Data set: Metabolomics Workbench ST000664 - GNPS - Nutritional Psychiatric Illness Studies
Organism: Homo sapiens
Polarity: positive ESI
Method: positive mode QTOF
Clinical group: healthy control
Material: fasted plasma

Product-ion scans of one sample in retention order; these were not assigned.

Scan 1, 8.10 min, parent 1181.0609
612.555:100.00 577.516:76.12 551.504:68.99 1181.057:24.19 313.274:23.83
339.290:21.40 586.542:21.19 595.540:9.49 850.685:4.11 595.523:4.10
569.517:3.16 617.529:2.74 569.503:2.05

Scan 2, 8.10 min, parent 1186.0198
617.511:100.00 1186.018:41.21 591.496:34.28

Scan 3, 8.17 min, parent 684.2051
684.201:100.00 429.088:26.86 341.018:16.06 355.070:11.62 221.085:4.53
281.050:2.73 207.032:2.27 400.985:2.11 266.998:1.93 359.029:1.54
295.103:1.19 147.065:1.04 489.057:1.00 445.121:0.86 73.047:0.72
474.994:0.67 324.986:0.66 225.042:0.55

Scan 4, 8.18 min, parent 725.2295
725.229:100.00 643.530:24.65 59.062:18.41 621.039:16.58 427.010:7.48
603.035:4.86 603.015:2.96 542.488:2.16 665.034:1.76 664.986:1.44
665.007:1.44 448.996:1.31 666.473:1.04 195.035:0.95 555.055:0.88
542.466:0.87 472.964:0.81 667.474:0.80 666.491:0.80 665.492:0.80
643.581:0.79 427.841:0.64 578.529:0.60 452.333:0.53 445.017:0.52

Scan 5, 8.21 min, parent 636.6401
636.634:100.00 601.519:24.71 59.063:16.82 554.457:11.58 618.617:7.48
264.269:6.45 339.288:6.16 600.613:5.73 576.456:4.01 337.265:3.68
554.481:2.75 618.650:2.49 397.253:2.00 252.269:1.06 619.518:0.83
578.586:0.80 263.244:0.54

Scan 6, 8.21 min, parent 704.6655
704.666:100.00 59.062:12.74 184.073:5.35 628.588:2.22 628.609:1.98
264.270:1.40 185.078:1.36 262.250:1.28 702.399:0.95 686.593:0.94
646.611:0.55 646.632:0.55

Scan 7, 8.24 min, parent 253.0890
195.036:100.00 116.968:75.68 59.062:46.48 253.090:12.70 134.978:5.26
88.937:3.19 152.989:3.12 114.953:2.89

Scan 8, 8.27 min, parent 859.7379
801.683:100.00 859.729:16.32 184.073:16.00

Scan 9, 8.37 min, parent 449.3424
449.340:100.00 59.062:87.65 420.326:20.35 195.034:11.61 197.043:10.00
196.041:9.98 253.095:9.45 272.977:8.83 255.143:7.59 255.083:5.69
116.961:2.57

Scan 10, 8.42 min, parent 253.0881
195.036:100.00 116.968:66.65 59.063:47.22 253.089:11.80 134.978:5.58
88.937:2.46 152.989:2.40 114.952:2.24

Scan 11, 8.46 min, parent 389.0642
195.036:100.00 116.968:26.93 371.055:18.26 389.066:5.57 134.978:4.51

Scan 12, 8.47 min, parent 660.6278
642.613:100.00 619.528:90.87 660.633:37.26 278.282:24.18 262.260:18.18
619.577:17.09

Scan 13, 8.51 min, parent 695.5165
695.511:100.00 580.537:42.31 635.488:30.66 323.225:15.64 295.195:9.59
341.238:4.61 379.252:2.62 313.206:2.30 264.267:1.79 579.534:1.44
579.462:1.26 653.501:1.26 369.220:1.08 341.303:0.91 678.487:0.88

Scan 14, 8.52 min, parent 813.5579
619.525:100.00 184.073:97.41 217.018:69.24 813.556:29.05 795.681:23.31
633.634:4.93 264.269:2.54 125.000:2.24 615.625:2.16 811.065:2.06

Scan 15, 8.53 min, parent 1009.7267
815.698:100.00 1009.728:20.79 184.073:13.57 413.263:2.66

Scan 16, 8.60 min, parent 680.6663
680.663:100.00 663.450:18.91 59.063:12.59 607.390:5.66 495.265:4.35
551.329:4.28 604.600:3.75 439.208:0.81 383.317:0.77 407.316:0.76
662.641:0.75 622.612:0.70 645.578:0.69 621.033:0.55 678.458:0.51

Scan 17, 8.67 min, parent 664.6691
664.666:100.00 646.635:26.07 59.063:13.76 647.545:5.44 629.541:4.99
279.286:4.06 278.286:3.41 280.293:2.55 552.343:1.54 369.352:1.37
628.622:1.32 588.614:1.27 646.576:1.25 298.299:1.13 606.622:1.13
365.305:0.88 608.403:0.81 377.249:0.76 662.564:0.76 629.580:0.74
496.273:0.73 296.304:0.68 339.284:0.66 628.655:0.66 370.347:0.63
297.300:0.57 266.286:0.53

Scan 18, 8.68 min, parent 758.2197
758.218:100.00 184.074:20.09 281.050:11.96 503.107:10.63 429.090:7.58
341.018:5.58 355.068:5.07 415.037:4.24 221.084:3.22 299.062:2.00
207.033:1.53 359.032:1.30 326.965:1.20 475.004:0.87 295.108:0.86
147.064:0.75 400.988:0.66 124.999:0.60 673.650:0.53 267.001:0.52

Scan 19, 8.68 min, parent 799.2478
411.047:100.00 217.018:56.25 799.248:29.35 605.075:28.96 587.057:4.70
59.063:3.14 393.035:2.84 184.073:2.79

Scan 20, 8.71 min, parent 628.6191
593.549:100.00 341.306:12.16 327.290:11.38 611.561:3.08

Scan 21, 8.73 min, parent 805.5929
195.035:100.00 622.489:13.17 184.073:9.26 746.485:6.36 116.967:5.26
429.249:5.11 359.322:4.67 633.543:2.07

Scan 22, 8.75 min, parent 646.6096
646.606:100.00 644.520:1.39 264.264:0.64 453.096:0.52

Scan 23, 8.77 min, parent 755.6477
755.645:100.00 695.508:11.49 59.062:7.37 635.484:5.33 670.618:3.75
697.568:2.32 640.522:1.97 673.618:1.77 454.354:1.73 482.398:1.71
673.649:1.69 580.546:1.57 696.519:1.29 184.070:1.28 611.871:1.21
697.531:1.03 295.189:1.01 695.424:0.77 695.458:0.77 481.397:0.64
670.579:0.55

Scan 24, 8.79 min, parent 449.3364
449.339:100.00 59.062:88.57 195.036:20.28 254.098:9.59 391.071:8.40
428.338:6.23 419.320:5.44 414.292:5.04 197.050:4.47 196.045:4.46
116.967:4.31 253.097:3.94 272.973:2.78 255.094:2.69 328.951:2.57
388.970:2.10 359.206:2.01 170.909:1.85

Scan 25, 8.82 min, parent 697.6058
697.605:100.00 370.356:32.47 369.349:21.92 59.062:16.47 582.542:15.41
680.567:8.75 311.219:4.89 293.208:3.83 580.540:3.19 695.364:3.17
312.227:2.80 679.593:2.51 294.211:1.89 264.271:1.65 695.442:1.27
203.179:1.18 679.657:1.08 147.118:0.88 162.129:0.79 215.182:0.78
243.225:0.75 161.132:0.74 230.200:0.73 341.302:0.73 229.196:0.73

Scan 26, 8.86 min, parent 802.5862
427.249:100.00 359.314:70.11 184.072:59.33 341.304:50.35 802.586:18.97
483.382:16.43 785.548:10.61 267.266:9.55 185.076:5.85 767.545:4.96
749.467:2.89

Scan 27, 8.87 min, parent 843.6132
649.563:100.00 217.017:70.02 184.073:43.57 648.560:33.45 218.020:23.65
723.544:20.35 785.595:16.59 647.551:9.22 59.062:5.65 724.543:4.96
219.023:4.54 185.076:3.78 663.515:3.48 783.589:3.35 664.511:2.57
323.230:2.21 747.524:2.01

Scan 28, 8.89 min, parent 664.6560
646.643:100.00 664.659:97.62 628.642:7.24 284.293:6.39 263.253:5.93
316.324:5.55 608.374:5.48 495.260:5.46 629.535:4.69 280.293:4.50
629.509:3.52 341.304:3.45 266.274:3.43 647.556:2.97 607.559:2.88
323.219:2.73 608.409:2.59 662.488:2.41 298.317:2.34

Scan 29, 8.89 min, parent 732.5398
732.540:100.00 647.555:78.12 650.559:22.96 670.555:19.43 184.073:15.61
573.486:9.80 649.567:5.80 195.036:2.54 330.243:2.48

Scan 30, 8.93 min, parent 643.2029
608.566:100.00 607.562:60.69 341.304:43.26 342.309:23.63 626.578:3.72
267.269:2.82
